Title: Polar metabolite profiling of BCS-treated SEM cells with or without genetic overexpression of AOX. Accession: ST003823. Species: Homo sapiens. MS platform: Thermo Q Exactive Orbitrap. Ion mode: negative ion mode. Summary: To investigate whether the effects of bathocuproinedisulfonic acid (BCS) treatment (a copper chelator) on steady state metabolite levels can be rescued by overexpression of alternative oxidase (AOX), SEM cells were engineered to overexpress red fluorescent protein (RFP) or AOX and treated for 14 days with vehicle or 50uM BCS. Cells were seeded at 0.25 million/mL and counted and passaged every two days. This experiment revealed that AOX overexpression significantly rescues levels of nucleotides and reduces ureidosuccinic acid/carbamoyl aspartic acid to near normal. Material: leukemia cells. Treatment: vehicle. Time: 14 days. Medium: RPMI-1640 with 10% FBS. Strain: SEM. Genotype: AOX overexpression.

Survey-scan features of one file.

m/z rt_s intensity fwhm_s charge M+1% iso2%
812.549 105 4.7e5 7 - - -
911.570 105 3.2e5 6 - - -
913.586 105 2.9e5 6 1 48 -
98.398 105 2.9e5 6 - - -
776.561 105 2.5e5 6 - - -
87.619 105 2.1e5 7 - - -
909.555 105 1.6e5 6 - - -
98.509 105 1.5e5 6 - - -
814.564 105 1.5e5 6 - - -
462.257 105 1.2e5 3 - - -
626.274 106 4.8e5 5 1 31 -
434.309 106 3.1e5 7 - - -
438.991 106 3.0e5 7 - - -
393.769 106 2.7e5 7 2 42 -
516.288 106 9.5e4 3 - - -
353.217 106 8.6e4 3 - - -
284.259 106 1.4e6 7 - - -
750.550 106 1.2e6 13 - - -
312.291 106 9.7e5 7 1 20 -
183.011 106 8.1e5 9 - - -
748.531 106 6.6e5 10 1 30 -
298.943 106 4.0e5 6 - - -
282.280 106 4.0e5 4 - - -
761.521 106 3.7e5 7 - - -
323.168 106 3.2e5 10 - - -
889.580 106 2.5e5 6 - - -
344.979 106 2.4e5 3 - - -
239.060 106 2.3e5 4 - - -
791.554 106 2.2e5 6 - - -
764.529 108 8.9e5 7 - - -
722.516 108 7.4e5 10 1 48 -
744.557 108 7.3e5 28 - - -
265.148 108 7.1e5 6 - - -
749.194 108 7.0e5 9 - - -
313.175 108 5.7e5 8 - - -
751.553 108 5.3e5 10 - - -
339.164 108 3.5e5 6 - - -
463.264 108 1.3e5 7 - - -
325.151 109 1.9e5 6 - - -
721.160 109 1.2e6 9 - - -
